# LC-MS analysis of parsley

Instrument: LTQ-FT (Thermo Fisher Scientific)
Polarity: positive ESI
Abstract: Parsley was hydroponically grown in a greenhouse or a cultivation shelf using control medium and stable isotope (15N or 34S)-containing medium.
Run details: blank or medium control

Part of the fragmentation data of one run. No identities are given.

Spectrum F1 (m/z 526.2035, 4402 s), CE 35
209.0594, 1% / 223.2020, 2% / 252.9484, 2% / 254.2244, 3% / 273.9736, 1% / 279.2230, 1% / 308.0933, 1% / 315.2072, 2% / 327.2885, 1% / 353.3771, 4% / 365.9493, 1% / 369.1373, 2% / 396.4351, 2% / 398.4055, 6% / 399.0810, 34% / 400.1028, 100% / 401.7216, 3% / 413.7876, 2% / 418.8258, 4% / 424.4031, 1% / 425.2860, 1% / 438.1883, 1% / 446.2211, 1% / 451.4576, 2% / 452.1938, 3% / 453.6506, 4% / 455.6903, 1% / 464.2582, 5% / 466.0472, 3% / 477.3209, 4% / 484.2880, 2% / 489.7846, 2% / 490.9536, 3% / 498.4842, 2% / 507.6030, 10% / 508.3273, 15%

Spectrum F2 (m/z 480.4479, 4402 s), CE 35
208.8600, 6% / 236.1870, 7% / 249.0579, 10% / 265.2802, 9% / 277.1417, 17% / 288.1000, 7% / 295.3623, 18% / 308.3834, 9% / 310.0027, 8% / 320.0224, 22% / 323.1443, 21% / 331.3338, 10% / 334.8035, 9% / 353.1612, 8% / 365.0263, 12% / 366.1408, 17% / 379.1042, 31% / 390.3243, 8% / 392.1662, 42% / 393.1682, 32% / 401.1997, 12% / 407.2329, 12% / 420.2024, 24% / 422.2688, 9% / 423.1896, 37% / 432.7636, 13% / 449.0418, 5% / 450.5032, 23% / 451.9063, 71% / 452.8527, 24% / 458.5440, 41% / 462.4897, 100% / 463.5341, 66% / 464.2116, 18%

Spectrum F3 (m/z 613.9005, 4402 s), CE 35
207.0833, 25% / 225.1479, 19% / 251.2243, 35% / 253.1751, 21% / 265.1866, 20% / 267.0450, 29% / 281.3367, 19% / 291.1307, 22% / 307.1644, 41% / 311.2007, 45% / 314.8810, 26% / 335.2667, 35% / 341.0972, 25% / 344.0834, 46% / 360.9348, 100% / 362.1342, 31% / 367.2593, 45% / 369.3616, 42% / 393.4115, 22% / 426.1742, 25% / 441.2967, 27% / 454.0363, 21% / 456.8220, 26% / 483.5867, 19% / 487.2327, 26% / 488.1245, 55% / 525.3222, 19% / 553.1901, 67% / 555.0559, 39% / 567.3236, 60% / 568.4577, 48% / 569.3295, 20% / 578.9733, 43% / 594.5463, 19% / 595.3015, 83% / 596.9931, 49%

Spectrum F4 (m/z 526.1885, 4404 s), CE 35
176.9877, 2% / 210.1718, 2% / 224.1084, 2% / 235.2960, 5% / 241.9597, 5% / 249.0160, 4% / 268.3372, 3% / 281.3055, 3% / 294.2519, 3% / 312.1061, 6% / 325.1362, 5% / 338.3569, 4% / 364.4400, 2% / 368.2834, 3% / 372.1740, 2% / 385.3643, 3% / 391.0829, 2% / 393.2737, 6% / 395.2038, 4% / 398.8362, 31% / 399.6729, 100% / 400.6967, 17% / 410.8586, 4% / 412.1362, 9% / 420.6790, 3% / 426.2888, 7% / 438.4181, 6% / 461.4627, 6% / 465.5406, 6% / 467.3666, 10% / 468.1567, 3% / 481.3842, 5% / 484.2269, 5% / 490.3928, 2% / 507.8738, 13% / 517.5688, 3%

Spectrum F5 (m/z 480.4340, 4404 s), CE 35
169.1374, 5% / 199.8724, 22% / 237.8794, 7% / 253.2653, 5% / 270.1010, 9% / 294.0744, 17% / 295.2425, 13% / 302.9206, 7% / 321.2281, 6% / 325.3311, 7% / 337.2545, 35% / 362.9947, 5% / 364.7741, 15% / 365.3912, 6% / 374.9373, 10% / 384.8137, 17% / 390.3656, 4% / 393.1907, 7% / 397.4273, 12% / 402.1021, 11% / 404.9756, 8% / 409.2865, 33% / 420.2071, 6% / 422.1938, 22% / 423.4428, 20% / 425.3416, 27% / 432.7748, 11% / 434.4677, 6% / 435.8478, 14% / 444.0603, 9% / 444.9934, 9% / 448.4788, 7% / 453.0947, 7% / 462.4791, 100% / 463.1766, 31%

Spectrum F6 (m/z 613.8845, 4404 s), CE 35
209.0867, 11% / 211.1613, 18% / 212.9986, 12% / 223.1646, 21% / 251.1324, 12% / 253.1936, 10% / 255.1924, 18% / 275.8851, 11% / 279.0138, 9% / 297.1376, 13% / 311.2856, 21% / 323.2411, 8% / 325.4038, 10% / 344.1780, 11% / 351.2650, 17% / 361.0652, 70% / 361.9020, 17% / 367.1941, 14% / 381.1566, 16% / 409.3474, 12% / 447.2993, 9% / 455.2709, 15% / 481.3366, 21% / 485.3430, 9% / 487.5695, 15% / 492.3668, 9% / 512.5767, 11% / 521.4130, 10% / 539.3466, 16% / 553.3972, 55% / 555.4421, 12% / 567.2100, 57% / 568.1487, 100% / 584.9082, 21% / 595.2314, 52% / 596.0253, 94%

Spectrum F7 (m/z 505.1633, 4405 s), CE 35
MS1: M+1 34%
176.8410, 1% / 189.2091, 3% / 206.9389, 1% / 243.9677, 1% / 253.0871, 100% / 254.1679, 85% / 293.0117, 2% / 297.0852, 1% / 300.3410, 1% / 310.2726, 1% / 327.0086, 3% / 375.3937, 3% / 378.3391, 2% / 383.4128, 1% / 406.3283, 2% / 418.6580, 2% / 428.7931, 2% / 430.2064, 1% / 432.2663, 3% / 446.0805, 3% / 448.6709, 3% / 456.6732, 2% / 459.2655, 1% / 460.2339, 1% / 470.9959, 2% / 483.1386, 2% / 487.4460, 13% / 488.5963, 12% / 495.0263, 2%

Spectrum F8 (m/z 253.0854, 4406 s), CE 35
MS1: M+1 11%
79.0240, 1% / 104.9402, 2% / 109.0707, 2% / 120.0810, 2% / 121.0448, 1% / 123.1280, 2% / 124.0539, 2% / 128.9657, 8% / 129.9859, 17% / 131.0719, 5% / 146.9706, 1% / 151.1154, 71% / 152.0874, 100% / 153.0440, 93% / 154.0741, 3% / 165.9435, 1% / 167.1176, 8% / 168.0572, 2% / 171.1027, 2% / 177.9276, 1% / 179.0508, 3% / 180.0724, 3% / 183.0452, 1% / 184.0367, 3% / 185.0665, 2% / 186.2050, 5% / 187.1978, 2% / 189.9821, 4% / 199.1483, 12% / 213.0220, 2% / 226.2467, 8% / 227.1342, 14% / 228.0723, 1% / 239.1690, 22% / 240.1382, 25% / 241.0821, 3%

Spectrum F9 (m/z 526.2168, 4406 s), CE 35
164.1950, 4% / 197.0819, 4% / 206.1822, 3% / 234.0044, 3% / 265.2827, 3% / 269.2969, 2% / 326.3300, 7% / 351.0797, 10% / 353.3123, 13% / 354.3091, 5% / 365.1848, 3% / 378.4151, 5% / 385.0904, 3% / 386.0541, 4% / 393.2724, 3% / 395.6682, 4% / 399.0272, 83% / 399.9988, 100% / 400.8101, 14% / 411.6597, 3% / 424.7034, 3% / 427.9173, 3% / 435.5078, 3% / 437.7264, 2% / 454.4664, 3% / 462.1071, 4% / 465.9777, 2% / 466.8590, 15% / 467.4952, 8% / 468.5137, 6% / 480.1935, 4% / 480.8445, 3% / 482.2396, 5% / 498.2632, 7% / 508.0936, 19% / 509.3329, 10%

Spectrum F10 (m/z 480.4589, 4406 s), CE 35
187.1370, 13% / 235.1736, 23% / 249.0850, 16% / 250.9653, 42% / 254.1703, 14% / 283.0817, 39% / 293.1481, 35% / 309.3270, 34% / 349.1324, 60% / 351.2579, 32% / 357.2854, 16% / 375.3087, 13% / 376.4463, 27% / 389.9324, 17% / 392.3742, 98% / 393.1818, 11% / 396.3813, 21% / 402.0380, 52% / 406.8229, 51% / 407.4414, 21% / 419.3678, 88% / 420.6748, 85% / 421.4228, 34% / 422.6599, 34% / 433.7859, 15% / 434.3932, 13% / 440.1072, 15% / 444.2675, 14% / 450.1600, 18% / 462.3493, 100% / 463.2575, 85%

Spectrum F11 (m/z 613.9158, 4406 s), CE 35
253.0672, 16% / 281.2579, 16% / 309.1394, 24% / 311.2579, 17% / 321.3834, 17% / 325.2438, 29% / 337.1459, 19% / 340.1474, 14% / 341.9119, 16% / 344.1513, 33% / 350.3256, 36% / 358.1232, 30% / 361.1817, 95% / 367.2850, 28% / 369.3983, 20% / 377.3580, 15% / 378.7507, 16% / 381.6979, 19% / 385.2562, 22% / 407.3250, 17% / 440.5283, 17% / 463.2366, 15% / 466.6832, 19% / 481.1905, 15% / 487.4525, 30% / 497.1678, 15% / 525.2758, 33% / 527.4494, 22% / 539.6457, 15% / 553.4105, 100% / 568.1605, 31% / 570.7722, 16% / 595.1060, 23% / 595.9700, 33% / 596.6051, 23% / 605.1103, 17%

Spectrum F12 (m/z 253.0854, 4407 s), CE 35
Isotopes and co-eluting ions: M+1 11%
103.1052, 2% / 104.0004, 4% / 105.0460, 4% / 122.9226, 3% / 128.9069, 11% / 129.9731, 22% / 130.9505, 8% / 141.1064, 3% / 142.1862, 3% / 151.0340, 57% / 151.9375, 100% / 153.0201, 88% / 156.1866, 2% / 166.0191, 1% / 168.1002, 3% / 169.0636, 3% / 171.1444, 3% / 178.7928, 2% / 185.1510, 5% / 186.1147, 3% / 187.1529, 2% / 189.9573, 2% / 195.1468, 1% / 196.9751, 5% / 198.1709, 5% / 199.1265, 5% / 209.1839, 1% / 212.0618, 4% / 213.1745, 2% / 226.1306, 8% / 227.0889, 16% / 237.2286, 4% / 238.2001, 4% / 239.1416, 15% / 240.1823, 20% / 241.2131, 1%

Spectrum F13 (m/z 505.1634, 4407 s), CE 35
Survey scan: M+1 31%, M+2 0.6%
253.0923, 100% / 254.2347, 93% / 255.1444, 74% / 261.1530, 6% / 265.2697, 8% / 270.9433, 18% / 289.2077, 7% / 293.2755, 9% / 294.8124, 9% / 301.1603, 8% / 305.1203, 9% / 339.1432, 9% / 341.2290, 8% / 345.2120, 8% / 359.2440, 8% / 361.2739, 7% / 382.2785, 5% / 387.3876, 7% / 405.2338, 8% / 407.3263, 11% / 419.2348, 37% / 433.5022, 7% / 442.1793, 12% / 445.2188, 21% / 446.9176, 13% / 448.7047, 16% / 449.4206, 23% / 457.1607, 8% / 461.2102, 12% / 464.3044, 9% / 470.5263, 7% / 473.2584, 10% / 477.2232, 13% / 488.4519, 27% / 489.4841, 39% / 498.3291, 6%

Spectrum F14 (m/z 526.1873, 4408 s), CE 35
263.1466, 7% / 291.1133, 4% / 292.9675, 5% / 337.3481, 4% / 341.3645, 7% / 367.2376, 4% / 381.0656, 4% / 382.1944, 4% / 398.4526, 9% / 399.3007, 46% / 399.9365, 100% / 400.7360, 5% / 403.1509, 6% / 406.4330, 4% / 408.3409, 5% / 409.1053, 11% / 411.4990, 10% / 420.4368, 3% / 423.0035, 4% / 424.3506, 4% / 432.9744, 3% / 436.3676, 5% / 445.3841, 6% / 450.3790, 5% / 463.3398, 4% / 465.1768, 4% / 467.3943, 6% / 468.3463, 17% / 479.4541, 7% / 480.1713, 3% / 490.3287, 3% / 491.2044, 7% / 507.3066, 17% / 508.4131, 37% / 511.8532, 3% / 516.7218, 5%

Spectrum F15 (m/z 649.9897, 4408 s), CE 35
293.0473, 1% / 307.9515, 4% / 317.1617, 2% / 325.9893, 2% / 331.3186, 1% / 338.9821, 1% / 352.0492, 9% / 361.1824, 1% / 398.0244, 100% / 398.8872, 1% / 411.2316, 1% / 418.9488, 2% / 450.8102, 1% / 459.9568, 1% / 518.5637, 1% / 522.6351, 2% / 524.1648, 62% / 561.3961, 3% / 575.4523, 2% / 577.2440, 2% / 587.4998, 1% / 589.3254, 2% / 591.5021, 2% / 603.9218, 18% / 614.4350, 3% / 620.5962, 1% / 621.8240, 3% / 631.1656, 4% / 631.8246, 1% / 632.5401, 2%

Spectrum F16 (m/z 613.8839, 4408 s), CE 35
179.0692, 15% / 180.8875, 15% / 208.9500, 16% / 223.1620, 20% / 253.0996, 12% / 267.2631, 25% / 311.2643, 45% / 316.0830, 24% / 337.3234, 14% / 341.2366, 20% / 351.0294, 43% / 358.9553, 17% / 360.9931, 28% / 362.0477, 30% / 365.2314, 21% / 367.2927, 20% / 369.2350, 15% / 383.4744, 29% / 399.1256, 15% / 408.8445, 15% / 421.2119, 13% / 423.6518, 15% / 453.3010, 16% / 467.4614, 22% / 479.3145, 14% / 481.3046, 24% / 482.9512, 15% / 516.3692, 24% / 525.3474, 23% / 535.2308, 13% / 553.3692, 91% / 568.2556, 28% / 579.6451, 18% / 595.2321, 100% / 595.9860, 37% / 596.5882, 19%

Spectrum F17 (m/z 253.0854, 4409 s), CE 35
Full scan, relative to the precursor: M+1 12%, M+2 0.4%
104.0891, 1% / 106.9842, 2% / 109.0448, 2% / 123.0243, 1% / 123.8521, 2% / 128.9816, 5% / 130.0099, 14% / 131.0272, 3% / 139.0834, 1% / 141.1511, 2% / 151.0840, 79% / 151.9576, 100% / 153.0354, 96% / 153.9378, 6% / 155.1671, 2% / 165.0375, 2% / 166.1346, 2% / 167.0678, 2% / 168.1330, 3% / 169.0587, 2% / 170.0778, 4% / 171.0775, 2% / 181.0793, 4% / 183.0399, 3% / 186.1178, 1% / 187.0918, 2% / 195.1736, 3% / 197.0405, 2% / 198.0178, 6% / 209.1304, 4% / 211.1132, 1% / 226.1358, 8% / 227.1194, 10% / 237.2260, 8% / 239.1950, 13% / 240.1391, 26%

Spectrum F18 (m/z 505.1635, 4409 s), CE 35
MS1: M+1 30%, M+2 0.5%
197.1137, 10% / 229.0808, 7% / 253.1871, 74% / 254.1017, 92% / 255.1861, 100% / 265.1041, 9% / 277.3006, 13% / 280.1743, 8% / 280.9409, 10% / 293.3030, 13% / 297.3004, 13% / 304.9239, 10% / 318.7046, 15% / 341.3614, 10% / 351.2906, 21% / 352.4355, 7% / 362.7546, 7% / 375.0718, 12% / 377.3307, 9% / 405.4596, 10% / 407.4155, 16% / 409.3341, 10% / 419.2545, 44% / 432.4051, 10% / 433.3896, 12% / 439.2567, 9% / 447.2649, 32% / 449.3683, 10% / 452.9488, 11% / 458.8270, 12% / 460.9757, 26% / 465.8724, 8% / 471.3463, 17% / 479.3304, 9% / 488.3229, 16% / 489.3753, 65%

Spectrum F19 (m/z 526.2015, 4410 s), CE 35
230.2207, 7% / 265.2440, 8% / 273.8170, 16% / 274.8793, 43% / 291.1164, 11% / 294.1851, 4% / 315.1367, 6% / 323.3506, 9% / 325.1334, 5% / 337.3256, 11% / 339.3676, 5% / 353.3555, 12% / 368.2905, 14% / 381.0383, 6% / 393.3476, 18% / 394.2025, 5% / 396.0181, 12% / 399.4583, 100% / 400.4814, 50% / 402.1515, 4% / 411.7809, 4% / 419.3016, 6% / 446.1595, 6% / 466.5593, 9% / 467.3419, 9% / 469.1574, 6% / 480.2908, 11% / 481.1796, 7% / 482.5113, 7% / 490.2716, 8% / 502.7098, 6% / 505.2070, 8% / 506.7146, 4% / 507.5925, 7% / 508.4260, 31% / 509.3899, 24%

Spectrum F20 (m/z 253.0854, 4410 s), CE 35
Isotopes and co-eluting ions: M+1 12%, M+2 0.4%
102.9311, 2% / 109.0030, 2% / 129.0829, 9% / 150.9388, 100% / 152.1399, 3% / 153.9803, 2% / 165.0355, 1% / 167.0996, 5% / 171.0970, 2% / 177.8381, 2% / 182.0484, 1% / 185.0674, 2% / 197.0705, 4% / 207.1874, 4% / 210.2044, 2% / 224.9667, 4% / 238.0283, 16% / 239.0926, 6% / 251.0485, 2%

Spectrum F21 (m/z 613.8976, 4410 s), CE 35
235.1566, 13% / 251.3070, 16% / 252.9728, 28% / 255.2337, 22% / 265.0135, 27% / 337.0935, 19% / 343.2576, 20% / 351.1828, 25% / 353.3127, 19% / 361.0737, 58% / 362.1235, 26% / 365.4091, 25% / 369.2156, 26% / 380.8892, 12% / 400.3057, 10% / 408.8262, 22% / 425.2464, 41% / 435.2896, 24% / 465.8649, 16% / 469.2894, 14% / 481.2456, 18% / 482.3984, 13% / 483.4075, 17% / 495.1712, 18% / 509.5927, 16% / 511.3566, 27% / 525.3832, 21% / 539.1618, 15% / 553.3547, 46% / 555.2220, 10% / 566.1087, 14% / 567.1646, 17% / 568.1186, 20% / 569.3232, 23% / 595.3552, 38% / 596.2932, 100%

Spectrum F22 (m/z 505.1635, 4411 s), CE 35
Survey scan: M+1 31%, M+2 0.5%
207.0623, 10% / 253.1028, 65% / 254.1284, 100% / 255.1841, 43% / 269.2714, 11% / 271.0380, 15% / 291.2026, 16% / 293.3337, 8% / 295.1109, 8% / 307.2467, 13% / 309.1866, 10% / 312.3577, 9% / 321.2997, 10% / 333.2355, 9% / 335.3670, 10% / 340.3000, 7% / 347.1547, 13% / 349.1370, 24% / 355.3650, 10% / 375.3184, 17% / 379.2032, 8% / 395.2032, 15% / 400.8032, 9% / 405.2839, 11% / 406.4927, 24% / 419.2865, 30% / 421.1244, 15% / 433.4033, 16% / 447.5178, 23% / 449.2898, 29% / 461.1276, 19% / 471.2802, 12% / 475.6583, 8% / 479.1577, 9% / 488.7927, 59% / 489.4845, 34%

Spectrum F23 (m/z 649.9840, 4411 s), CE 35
251.2236, 5% / 255.0160, 5% / 293.0053, 2% / 308.8128, 4% / 329.3189, 4% / 343.2166, 6% / 352.0687, 25% / 371.1415, 5% / 381.6841, 6% / 384.7518, 3% / 397.4320, 22% / 398.0518, 100% / 427.3412, 6% / 461.3883, 3% / 467.4919, 3% / 477.3276, 4% / 503.2311, 2% / 505.6116, 4% / 508.8217, 2% / 517.2454, 14% / 519.4279, 9% / 524.2047, 59% / 543.7512, 4% / 549.7145, 3% / 569.2090, 4% / 572.3428, 3% / 577.8556, 5% / 589.8687, 3% / 590.9514, 7% / 592.5176, 3% / 603.9984, 14% / 613.3585, 3% / 614.3091, 5% / 627.6930, 8% / 631.6429, 11% / 633.2573, 3%

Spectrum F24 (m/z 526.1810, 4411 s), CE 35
226.2619, 15% / 235.2535, 12% / 237.2764, 15% / 253.1528, 18% / 265.3148, 18% / 275.1684, 43% / 286.3373, 9% / 294.1589, 9% / 295.1650, 40% / 308.1782, 17% / 317.1660, 10% / 334.1163, 9% / 353.2780, 22% / 354.1850, 13% / 359.2947, 13% / 365.2711, 23% / 381.2972, 27% / 393.1935, 13% / 399.1086, 100% / 400.1210, 45% / 400.9428, 20% / 414.6796, 14% / 424.1495, 13% / 425.3803, 20% / 429.2360, 16% / 438.2836, 14% / 451.5446, 45% / 465.3516, 31% / 467.3410, 15% / 468.3439, 17% / 480.1264, 29% / 481.1754, 19% / 482.2604, 14% / 484.2515, 16% / 507.4086, 18% / 508.3514, 40%

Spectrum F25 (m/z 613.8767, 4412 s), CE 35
180.9046, 14% / 254.1340, 16% / 262.1047, 15% / 278.3172, 17% / 295.3503, 18% / 303.1284, 15% / 325.1907, 14% / 339.2958, 12% / 345.3330, 13% / 351.3230, 20% / 360.9482, 23% / 362.1595, 28% / 367.1006, 20% / 369.2350, 15% / 373.1154, 11% / 379.1972, 13% / 382.8198, 17% / 406.2336, 11% / 423.4496, 12% / 439.4482, 26% / 441.2878, 30% / 443.2324, 12% / 455.4349, 19% / 465.3090, 14% / 487.3549, 20% / 528.4162, 15% / 539.3494, 15% / 553.3239, 20% / 554.3387, 13% / 555.2439, 15% / 567.2280, 24% / 567.9114, 12% / 569.5693, 10% / 581.2844, 11% / 595.2112, 100% / 596.2772, 44%

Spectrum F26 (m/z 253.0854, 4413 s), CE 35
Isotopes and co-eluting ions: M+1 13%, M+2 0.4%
94.9772, 1% / 103.1374, 4% / 128.9725, 10% / 147.0320, 2% / 150.9632, 100% / 152.0561, 6% / 155.1785, 2% / 164.9433, 1% / 166.0064, 2% / 167.0025, 2% / 168.9725, 2% / 179.1194, 3% / 185.1584, 4% / 197.1562, 9% / 211.2514, 2% / 225.1187, 10% / 226.1967, 1% / 235.2717, 1% / 238.0249, 17% / 239.0611, 5%

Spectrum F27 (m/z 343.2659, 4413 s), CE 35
247.2335, 1% / 307.1117, 6% / 325.2025, 100%

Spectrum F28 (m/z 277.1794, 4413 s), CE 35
177.0249, 1% / 235.1149, 100%

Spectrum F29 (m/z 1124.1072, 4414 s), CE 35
653.4985, 19% / 659.2463, 42% / 693.7106, 82% / 711.4070, 92% / 737.0980, 40% / 765.6605, 43% / 870.9844, 37% / 871.6025, 100% / 933.7124, 64% / 987.4382, 95%

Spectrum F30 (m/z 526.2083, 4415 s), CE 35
226.0045, 18% / 243.1494, 14% / 293.1379, 11% / 295.1239, 20% / 298.3463, 10% / 336.3561, 13% / 353.1684, 17% / 365.1281, 9% / 378.1516, 19% / 393.2919, 31% / 396.3185, 24% / 399.7864, 100% / 405.6658, 10% / 406.7410, 16% / 416.4395, 9% / 420.1602, 19% / 426.0577, 8% / 437.3780, 23% / 438.3063, 9% / 439.3969, 11% / 440.3450, 13% / 449.1600, 12% / 453.5366, 9% / 459.0176, 14% / 462.8004, 12% / 464.2916, 9% / 465.4650, 19% / 466.3557, 21% / 467.3467, 33% / 468.5475, 8% / 484.3515, 16% / 490.3392, 34% / 497.2560, 9% / 507.3636, 41% / 508.4979, 51% / 509.2894, 48%
